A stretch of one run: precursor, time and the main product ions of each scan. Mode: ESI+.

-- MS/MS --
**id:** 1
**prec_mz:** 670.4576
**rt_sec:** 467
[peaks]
m/z 670.4581 I 999
m/z 667.9861 I 45
m/z 667.5236 I 36
m/z 226.9511 I 32
m/z 244.1630 I 27
m/z 128.9545 I 23
m/z 365.1416 I 22
m/z 667.4447 I 22
m/z 325.1946 I 21
m/z 667.8847 I 18

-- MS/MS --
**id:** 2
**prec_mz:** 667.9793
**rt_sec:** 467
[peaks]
m/z 665.4326 I 999
m/z 215.1409 I 864
m/z 244.1648 I 752
m/z 545.3532 I 718
m/z 666.4447 I 707
m/z 659.9686 I 628
m/z 325.1872 I 606
m/z 291.2075 I 583
m/z 642.0757 I 505
m/z 186.1221 I 494

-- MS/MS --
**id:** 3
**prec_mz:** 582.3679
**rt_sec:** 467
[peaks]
m/z 582.3702 I 999
m/z 87.0441 I 178
m/z 200.1199 I 154
m/z 580.4479 I 72
m/z 213.1136 I 57
m/z 579.8867 I 57
m/z 275.1655 I 55
m/z 529.3990 I 54
m/z 320.7326 I 53
m/z 256.1605 I 39

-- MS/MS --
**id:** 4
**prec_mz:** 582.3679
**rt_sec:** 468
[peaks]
m/z 582.3706 I 999
m/z 87.0436 I 249
m/z 580.4025 I 90
m/z 559.8720 I 68
m/z 200.1212 I 60
m/z 226.9533 I 52
m/z 579.8978 I 46
m/z 559.3683 I 44
m/z 391.2690 I 42
m/z 186.9161 I 41

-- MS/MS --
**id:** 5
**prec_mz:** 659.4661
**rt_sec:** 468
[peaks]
m/z 186.1241 I 999
m/z 117.0922 I 684
m/z 244.1678 I 344
m/z 331.2269 I 269
m/z 389.2643 I 234
m/z 659.4568 I 230
m/z 81.0301 I 208
m/z 99.0797 I 198
m/z 657.4722 I 191
m/z 157.1122 I 185

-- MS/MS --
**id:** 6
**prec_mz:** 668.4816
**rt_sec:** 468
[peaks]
m/z 365.1416 I 999
m/z 117.0896 I 795
m/z 665.4299 I 551
m/z 337.1061 I 464
m/z 273.1873 I 417
m/z 186.1236 I 401
m/z 665.4766 I 338
m/z 621.4366 I 330
m/z 215.1488 I 322
m/z 325.2001 I 307

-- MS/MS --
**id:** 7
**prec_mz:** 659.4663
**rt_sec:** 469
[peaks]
m/z 186.1243 I 999
m/z 117.0908 I 987
m/z 233.1769 I 611
m/z 215.1437 I 560
m/z 175.1343 I 486
m/z 244.1668 I 382
m/z 291.2156 I 314
m/z 101.0936 I 296
m/z 99.0815 I 240
m/z 657.4658 I 213

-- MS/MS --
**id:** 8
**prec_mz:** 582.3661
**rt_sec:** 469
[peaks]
m/z 582.3675 I 999
m/z 87.0441 I 161
m/z 200.1195 I 67
m/z 284.1587 I 51
m/z 579.9066 I 45
m/z 580.3904 I 37
m/z 265.9947 I 35
m/z 314.2096 I 34
m/z 249.8750 I 30
m/z 221.1483 I 29

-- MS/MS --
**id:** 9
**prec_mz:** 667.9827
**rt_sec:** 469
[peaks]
m/z 667.9785 I 999
m/z 665.4409 I 927
m/z 81.0320 I 881
m/z 186.1234 I 763
m/z 175.1379 I 736
m/z 365.1405 I 645
m/z 666.4494 I 627
m/z 244.1638 I 545
m/z 337.1049 I 509
m/z 563.3694 I 491

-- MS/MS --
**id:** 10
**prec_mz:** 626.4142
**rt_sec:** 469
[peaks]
m/z 626.4147 I 999
m/z 115.0738 I 171
m/z 158.9632 I 130
m/z 623.2933 I 128
m/z 623.4644 I 106
m/z 623.8521 I 106
m/z 623.4332 I 99
m/z 623.3563 I 92
m/z 624.3749 I 92
m/z 226.9565 I 89

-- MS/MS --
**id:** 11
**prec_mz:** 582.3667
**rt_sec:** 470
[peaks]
m/z 582.3674 I 999
m/z 559.3692 I 104
m/z 87.0445 I 81
m/z 258.1585 I 75
m/z 580.3240 I 66
m/z 579.4363 I 64
m/z 139.0712 I 47
m/z 521.3975 I 44
m/z 579.8772 I 44
m/z 171.1055 I 42

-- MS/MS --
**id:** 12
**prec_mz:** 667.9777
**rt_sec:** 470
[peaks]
m/z 667.9800 I 999
m/z 325.1973 I 477
m/z 665.4538 I 393
m/z 273.1845 I 338
m/z 659.9656 I 333
m/z 81.0324 I 328
m/z 331.2301 I 298
m/z 244.1726 I 268
m/z 665.3869 I 263
m/z 664.9081 I 259

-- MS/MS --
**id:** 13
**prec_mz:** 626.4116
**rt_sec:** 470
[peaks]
m/z 626.4127 I 999
m/z 87.0412 I 72
m/z 623.8627 I 65
m/z 624.4341 I 65
m/z 623.5007 I 60
m/z 603.4083 I 57
m/z 623.3717 I 55
m/z 573.4193 I 54
m/z 623.3378 I 51
m/z 385.2389 I 50

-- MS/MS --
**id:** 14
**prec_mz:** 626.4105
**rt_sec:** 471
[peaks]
m/z 626.4132 I 999
m/z 623.4321 I 109
m/z 325.1925 I 89
m/z 603.4113 I 67
m/z 226.9512 I 65
m/z 624.3804 I 61
m/z 624.4261 I 61
m/z 374.9131 I 58
m/z 604.4075 I 54
m/z 594.6639 I 49

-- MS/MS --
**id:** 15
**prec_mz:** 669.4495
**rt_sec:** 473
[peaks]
m/z 669.4534 I 999
m/z 667.5052 I 131
m/z 244.1676 I 124
m/z 407.2094 I 106
m/z 302.2078 I 102
m/z 666.9575 I 97
m/z 667.9197 I 96
m/z 666.4922 I 85
m/z 365.1360 I 82
m/z 667.4569 I 82

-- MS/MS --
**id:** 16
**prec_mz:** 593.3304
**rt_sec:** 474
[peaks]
m/z 593.3344 I 999
m/z 590.4039 I 247
m/z 591.4169 I 210
m/z 310.3004 I 155
m/z 590.8879 I 129
m/z 80.9489 I 121
m/z 575.4478 I 118
m/z 365.2200 I 110
m/z 537.2613 I 108
m/z 157.1227 I 87

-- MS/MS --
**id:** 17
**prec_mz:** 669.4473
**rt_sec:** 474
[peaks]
m/z 669.4495 I 999
m/z 667.4729 I 248
m/z 407.2040 I 149
m/z 667.3846 I 109
m/z 666.9578 I 108
m/z 117.0871 I 107
m/z 186.1259 I 92
m/z 175.1302 I 85
m/z 215.1402 I 66
m/z 243.1606 I 63

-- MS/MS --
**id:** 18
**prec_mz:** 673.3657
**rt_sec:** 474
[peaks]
m/z 670.4577 I 999
m/z 670.9576 I 735
m/z 673.3692 I 684
m/z 669.9460 I 652
m/z 671.4532 I 336
m/z 407.2038 I 260
m/z 669.4407 I 175
m/z 617.3186 I 83
m/z 337.1034 I 73
m/z 408.2116 I 71

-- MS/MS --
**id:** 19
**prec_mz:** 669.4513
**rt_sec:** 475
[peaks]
m/z 669.4489 I 999
m/z 117.0896 I 87
m/z 407.1956 I 70
m/z 667.5041 I 69
m/z 365.1354 I 66
m/z 666.9739 I 54
m/z 326.1991 I 48
m/z 200.9503 I 40
m/z 658.4552 I 40
m/z 325.2018 I 33

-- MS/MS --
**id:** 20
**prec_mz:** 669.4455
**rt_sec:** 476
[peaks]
m/z 669.4498 I 999
m/z 667.4744 I 85
m/z 365.1365 I 43
m/z 362.9212 I 38
m/z 325.2049 I 36
m/z 666.4726 I 35
m/z 667.0063 I 34
m/z 226.9463 I 31
m/z 577.3051 I 31
m/z 628.9115 I 30

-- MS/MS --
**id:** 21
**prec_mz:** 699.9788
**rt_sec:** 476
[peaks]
m/z 699.9808 I 999
m/z 540.4527 I 148
m/z 226.9518 I 133
m/z 337.0987 I 123
m/z 697.5102 I 112
m/z 697.4779 I 100
m/z 349.1969 I 90
m/z 185.1133 I 88
m/z 498.9252 I 88
m/z 541.4588 I 87

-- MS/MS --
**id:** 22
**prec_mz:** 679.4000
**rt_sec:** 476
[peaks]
m/z 365.1381 I 999
m/z 679.4068 I 503
m/z 337.1038 I 295
m/z 366.1569 I 129
m/z 366.1237 I 105
m/z 200.9509 I 88
m/z 338.1118 I 83
m/z 677.3961 I 70
m/z 675.4545 I 47
m/z 151.1110 I 42

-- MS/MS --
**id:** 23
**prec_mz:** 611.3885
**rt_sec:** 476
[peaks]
m/z 611.3942 I 999
m/z 609.4160 I 216
m/z 87.0452 I 115
m/z 609.3450 I 81
m/z 81.0318 I 80
m/z 198.1046 I 69
m/z 164.9986 I 65
m/z 258.1730 I 65
m/z 90.9752 I 62
m/z 576.6082 I 58

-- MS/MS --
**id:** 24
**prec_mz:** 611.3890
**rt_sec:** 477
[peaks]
m/z 611.3886 I 999
m/z 200.9493 I 176
m/z 200.1212 I 171
m/z 608.4089 I 142
m/z 609.4105 I 127
m/z 87.0415 I 109
m/z 608.3653 I 105
m/z 139.1120 I 103
m/z 226.9507 I 90
m/z 608.9084 I 71

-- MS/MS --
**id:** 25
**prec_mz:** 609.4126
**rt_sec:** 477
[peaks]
m/z 87.0441 I 999
m/z 607.4507 I 830
m/z 81.0307 I 703
m/z 607.3885 I 675
m/z 258.1013 I 591
m/z 184.8875 I 563
m/z 270.8518 I 535
m/z 584.0579 I 535
m/z 269.2220 I 506
m/z 283.2645 I 493

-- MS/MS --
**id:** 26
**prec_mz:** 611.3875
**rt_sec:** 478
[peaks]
m/z 611.3879 I 999
m/z 87.0449 I 109
m/z 608.9089 I 68
m/z 609.3964 I 50
m/z 203.1277 I 42
m/z 337.1023 I 41
m/z 336.2315 I 37
m/z 200.9494 I 35
m/z 609.4364 I 32
m/z 261.1276 I 31

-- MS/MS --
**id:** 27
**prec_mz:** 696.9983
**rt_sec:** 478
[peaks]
m/z 696.9929 I 999
m/z 216.9275 I 527
m/z 244.1606 I 503
m/z 688.9927 I 503
m/z 693.3887 I 449
m/z 694.4449 I 441
m/z 175.1289 I 434
m/z 302.2076 I 410
m/z 694.5253 I 410
m/z 272.2260 I 395

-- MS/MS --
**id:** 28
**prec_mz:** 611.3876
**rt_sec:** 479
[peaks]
m/z 611.3890 I 999
m/z 87.0437 I 113
m/z 609.4113 I 79
m/z 608.9136 I 64
m/z 608.3899 I 51
m/z 608.0515 I 47
m/z 609.3190 I 42
m/z 588.3802 I 39
m/z 336.9194 I 25
m/z 588.8714 I 25

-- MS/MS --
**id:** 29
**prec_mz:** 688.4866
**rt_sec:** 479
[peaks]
m/z 117.0898 I 999
m/z 215.1501 I 524
m/z 244.1621 I 511
m/z 81.0311 I 400
m/z 273.1878 I 400
m/z 479.2650 I 400
m/z 685.4743 I 400
m/z 563.3965 I 382
m/z 186.1256 I 346
m/z 215.1217 I 293

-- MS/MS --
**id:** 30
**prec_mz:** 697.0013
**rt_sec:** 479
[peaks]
m/z 697.0004 I 999
m/z 117.0875 I 585
m/z 244.1651 I 528
m/z 695.4030 I 507
m/z 337.1017 I 500
m/z 695.4628 I 471
m/z 693.3897 I 400
m/z 163.0702 I 378
m/z 273.1935 I 350
m/z 459.3279 I 350

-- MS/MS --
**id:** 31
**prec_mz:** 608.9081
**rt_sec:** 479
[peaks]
m/z 87.0425 I 999
m/z 608.9033 I 904
m/z 588.3841 I 657
m/z 258.1593 I 619
m/z 606.4537 I 523
m/z 200.1191 I 457
m/z 606.4103 I 447
m/z 337.1100 I 428
m/z 607.3849 I 428
m/z 117.0895 I 390

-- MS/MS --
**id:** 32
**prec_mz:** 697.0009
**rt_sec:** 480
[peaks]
m/z 696.9991 I 999
m/z 117.0944 I 767
m/z 175.1327 I 500
m/z 244.1637 I 478
m/z 693.4632 I 324
m/z 337.1034 I 276
m/z 688.4822 I 259
m/z 694.1115 I 250
m/z 215.1453 I 245
m/z 487.3244 I 241

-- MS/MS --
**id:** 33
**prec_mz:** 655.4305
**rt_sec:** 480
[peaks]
m/z 655.4332 I 999
m/z 338.1098 I 618
m/z 337.1045 I 595
m/z 567.5425 I 146
m/z 640.4481 I 95
m/z 585.4175 I 88
m/z 586.4220 I 84
m/z 652.3859 I 79
m/z 639.4484 I 72
m/z 470.3687 I 70

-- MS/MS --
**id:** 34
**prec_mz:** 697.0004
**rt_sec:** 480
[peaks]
m/z 697.0028 I 999
m/z 233.1750 I 304
m/z 175.1348 I 290
m/z 661.4540 I 290
m/z 215.1478 I 277
m/z 244.1608 I 269
m/z 688.4820 I 233
m/z 337.1045 I 220
m/z 619.3711 I 216
m/z 510.1400 I 202

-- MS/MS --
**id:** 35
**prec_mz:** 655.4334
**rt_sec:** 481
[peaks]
m/z 655.4323 I 999
m/z 337.1024 I 226
m/z 338.1048 I 204
m/z 305.1521 I 72
m/z 653.4034 I 59
m/z 652.4103 I 56
m/z 585.4045 I 55
m/z 653.5033 I 48
m/z 598.4340 I 45
m/z 213.1096 I 43

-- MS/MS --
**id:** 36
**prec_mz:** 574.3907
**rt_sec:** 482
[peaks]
m/z 574.3851 I 999
m/z 337.1107 I 310
m/z 90.9783 I 125
m/z 135.1107 I 102
m/z 286.8459 I 102
m/z 506.3562 I 102
m/z 85.1027 I 100
m/z 207.1105 I 83
m/z 252.8748 I 80
m/z 571.9123 I 77

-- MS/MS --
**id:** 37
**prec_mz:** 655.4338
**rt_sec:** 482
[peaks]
m/z 655.4307 I 999
m/z 338.1068 I 687
m/z 337.1030 I 231
m/z 653.4619 I 166
m/z 652.4187 I 132
m/z 653.4252 I 108
m/z 226.9536 I 94
m/z 652.7320 I 85
m/z 652.3469 I 81
m/z 242.1053 I 74

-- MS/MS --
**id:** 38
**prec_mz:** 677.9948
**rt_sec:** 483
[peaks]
m/z 365.1343 I 999
m/z 337.1032 I 191
m/z 366.1385 I 186
m/z 175.1324 I 133
m/z 675.4589 I 129
m/z 365.1722 I 120
m/z 117.0917 I 115
m/z 338.1127 I 109
m/z 115.0712 I 100
m/z 226.9501 I 96

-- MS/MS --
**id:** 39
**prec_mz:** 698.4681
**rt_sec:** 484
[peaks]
m/z 698.4690 I 999
m/z 215.1448 I 94
m/z 621.4133 I 90
m/z 688.4903 I 87
m/z 337.1016 I 86
m/z 226.9551 I 81
m/z 505.3264 I 81
m/z 175.1332 I 80
m/z 244.1669 I 76
m/z 387.2375 I 75

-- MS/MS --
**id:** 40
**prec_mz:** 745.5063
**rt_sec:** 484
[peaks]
m/z 743.5284 I 999
m/z 743.4600 I 786
m/z 698.9691 I 666
m/z 158.9637 I 653
m/z 200.9508 I 639
m/z 306.2123 I 639
m/z 226.9463 I 506
m/z 742.4731 I 506
m/z 252.8817 I 466
m/z 379.2475 I 466

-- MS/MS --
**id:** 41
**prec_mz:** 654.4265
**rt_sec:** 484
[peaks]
m/z 337.1042 I 999
m/z 338.1106 I 174
m/z 651.4420 I 156
m/z 654.4189 I 106
m/z 652.4449 I 84
m/z 619.4197 I 59
m/z 184.8921 I 45
m/z 312.2899 I 44
m/z 337.0572 I 42

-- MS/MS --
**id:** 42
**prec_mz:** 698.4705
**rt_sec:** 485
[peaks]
m/z 698.4669 I 999
m/z 226.9474 I 106
m/z 696.4958 I 96
m/z 695.4661 I 83
m/z 186.1246 I 63
m/z 158.9617 I 56
m/z 695.5079 I 50
m/z 175.1303 I 46
m/z 356.2899 I 46
m/z 215.1446 I 45

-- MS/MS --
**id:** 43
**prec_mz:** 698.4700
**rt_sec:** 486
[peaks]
m/z 698.4695 I 999
m/z 175.1322 I 66
m/z 695.4672 I 66
m/z 696.4874 I 59
m/z 688.4965 I 51
m/z 679.4559 I 37
m/z 226.9562 I 36
m/z 337.1037 I 36
m/z 677.4542 I 31
m/z 291.2166 I 29

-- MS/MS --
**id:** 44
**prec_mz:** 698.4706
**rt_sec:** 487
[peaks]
m/z 698.4729 I 999
m/z 695.4550 I 100
m/z 115.0736 I 54
m/z 696.4544 I 46
m/z 387.2409 I 41
m/z 696.4985 I 41
m/z 226.9479 I 38
m/z 506.3411 I 38
m/z 559.1550 I 38
m/z 337.0922 I 35

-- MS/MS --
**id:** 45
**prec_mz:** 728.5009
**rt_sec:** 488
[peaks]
m/z 728.5010 I 999
m/z 725.4772 I 150
m/z 724.6117 I 143
m/z 726.0245 I 100
m/z 725.6120 I 69
m/z 117.0887 I 58
m/z 726.1542 I 57
m/z 726.5992 I 51
m/z 726.5194 I 47
m/z 365.1288 I 43

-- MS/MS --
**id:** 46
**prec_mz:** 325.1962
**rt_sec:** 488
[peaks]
m/z 325.1985 I 999
m/z 285.2806 I 51
m/z 151.0305 I 33
m/z 97.1019 I 28
m/z 137.1293 I 22
m/z 304.1923 I 22
m/z 279.1109 I 20
m/z 225.1847 I 18
m/z 323.1731 I 18
m/z 80.9506 I 17

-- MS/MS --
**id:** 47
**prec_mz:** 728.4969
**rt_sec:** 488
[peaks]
m/z 728.4995 I 999
m/z 724.6091 I 107
m/z 726.5190 I 91
m/z 726.0377 I 47
m/z 725.6087 I 43
m/z 215.1459 I 36
m/z 184.8861 I 33
m/z 725.8312 I 32
m/z 725.4883 I 32
m/z 725.5319 I 30

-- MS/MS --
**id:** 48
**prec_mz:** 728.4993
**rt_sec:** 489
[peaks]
m/z 728.4980 I 999
m/z 726.0248 I 61
m/z 726.5265 I 54
m/z 724.6022 I 50
m/z 724.9677 I 42
m/z 725.4924 I 29
m/z 117.0915 I 24
m/z 725.6110 I 23
m/z 725.8370 I 17
m/z 726.6104 I 17

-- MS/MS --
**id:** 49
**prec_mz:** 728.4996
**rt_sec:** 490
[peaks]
m/z 728.5006 I 999
m/z 726.5261 I 46
m/z 726.0186 I 45
m/z 725.4804 I 32
m/z 724.9740 I 29
m/z 117.0902 I 22
m/z 215.1467 I 18
m/z 726.4642 I 17
m/z 724.6007 I 17
m/z 725.8381 I 16

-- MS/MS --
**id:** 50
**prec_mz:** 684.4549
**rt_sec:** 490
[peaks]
m/z 684.4570 I 999
m/z 505.3350 I 81
m/z 680.9586 I 69
m/z 226.9583 I 62
m/z 681.9850 I 57
m/z 663.0090 I 51
m/z 275.2143 I 50
m/z 679.4766 I 50
m/z 564.3652 I 49
m/z 81.0380 I 48

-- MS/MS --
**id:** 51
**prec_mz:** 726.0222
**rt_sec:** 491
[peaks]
m/z 726.0175 I 999
m/z 724.4683 I 648
m/z 117.0900 I 538
m/z 723.5906 I 467
m/z 563.3752 I 340
m/z 723.3842 I 285
m/z 215.1432 I 269
m/z 718.0143 I 261
m/z 389.2535 I 258
m/z 723.5120 I 239

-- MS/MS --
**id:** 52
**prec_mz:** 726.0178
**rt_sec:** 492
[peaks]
m/z 726.0239 I 999
m/z 724.4708 I 835
m/z 117.0901 I 737
m/z 723.3799 I 543
m/z 233.1742 I 507
m/z 175.1326 I 463
m/z 723.6078 I 456
m/z 215.1493 I 394
m/z 621.4247 I 310
m/z 226.9524 I 299

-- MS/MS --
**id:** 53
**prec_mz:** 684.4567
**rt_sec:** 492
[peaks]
m/z 684.4535 I 999
m/z 381.3861 I 178
m/z 681.4473 I 135
m/z 682.4614 I 90
m/z 645.6318 I 77
m/z 681.9735 I 77
m/z 391.2825 I 67
m/z 661.9469 I 66
m/z 661.4443 I 63
m/z 612.9305 I 61

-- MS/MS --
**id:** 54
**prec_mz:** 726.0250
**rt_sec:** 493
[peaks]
m/z 726.0194 I 999
m/z 724.4666 I 877
m/z 722.5917 I 856
m/z 117.0914 I 572
m/z 723.5975 I 511
m/z 723.3934 I 500
m/z 273.1864 I 337
m/z 215.1437 I 276
m/z 718.0052 I 225
m/z 718.5061 I 223

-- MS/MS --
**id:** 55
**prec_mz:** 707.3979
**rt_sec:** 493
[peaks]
m/z 707.4017 I 999
m/z 704.6372 I 280
m/z 365.1334 I 247
m/z 108.0865 I 136
m/z 226.9553 I 136
m/z 175.1331 I 130
m/z 705.4788 I 130
m/z 703.6444 I 120
m/z 117.0901 I 117
m/z 651.3416 I 116

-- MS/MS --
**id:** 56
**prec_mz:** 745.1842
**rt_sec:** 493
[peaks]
m/z 745.1837 I 999
m/z 743.5419 I 121
m/z 226.9534 I 99
m/z 117.0932 I 67
m/z 743.1873 I 61
m/z 743.4738 I 57
m/z 157.1212 I 56
m/z 344.8741 I 53
m/z 705.4626 I 51
m/z 119.0503 I 48

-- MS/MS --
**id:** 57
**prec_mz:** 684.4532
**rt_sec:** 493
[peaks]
m/z 684.4601 I 999
m/z 681.4454 I 449
m/z 680.9474 I 275
m/z 681.3944 I 158
m/z 681.9881 I 143
m/z 258.1636 I 137
m/z 682.4318 I 130
m/z 416.8919 I 104
m/z 682.2147 I 101
m/z 163.8452 I 99

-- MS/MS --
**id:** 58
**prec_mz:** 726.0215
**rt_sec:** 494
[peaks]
m/z 726.0245 I 999
m/z 724.4666 I 817
m/z 723.3909 I 803
m/z 722.5922 I 700
m/z 723.5988 I 570
m/z 724.3994 I 546
m/z 117.0904 I 366
m/z 302.2084 I 336
m/z 244.1623 I 289
m/z 331.2290 I 249

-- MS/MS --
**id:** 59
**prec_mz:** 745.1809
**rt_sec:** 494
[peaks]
m/z 745.1771 I 999
m/z 743.5279 I 130
m/z 200.9504 I 108
m/z 325.2186 I 79
m/z 380.2084 I 70
m/z 741.5583 I 63
m/z 563.4022 I 61
m/z 233.1607 I 58
m/z 336.9264 I 58
m/z 603.4094 I 57

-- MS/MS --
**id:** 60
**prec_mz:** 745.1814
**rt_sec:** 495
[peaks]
m/z 745.1801 I 999
m/z 743.5236 I 137
m/z 743.1963 I 107
m/z 677.4453 I 80
m/z 345.2406 I 74
m/z 157.1243 I 71
m/z 226.9463 I 71
m/z 472.9098 I 60
m/z 525.3474 I 58
m/z 722.1559 I 58

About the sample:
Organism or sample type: Homo sapiens
Instrument: maXis
Material: feces
Study: Danone fermentation study
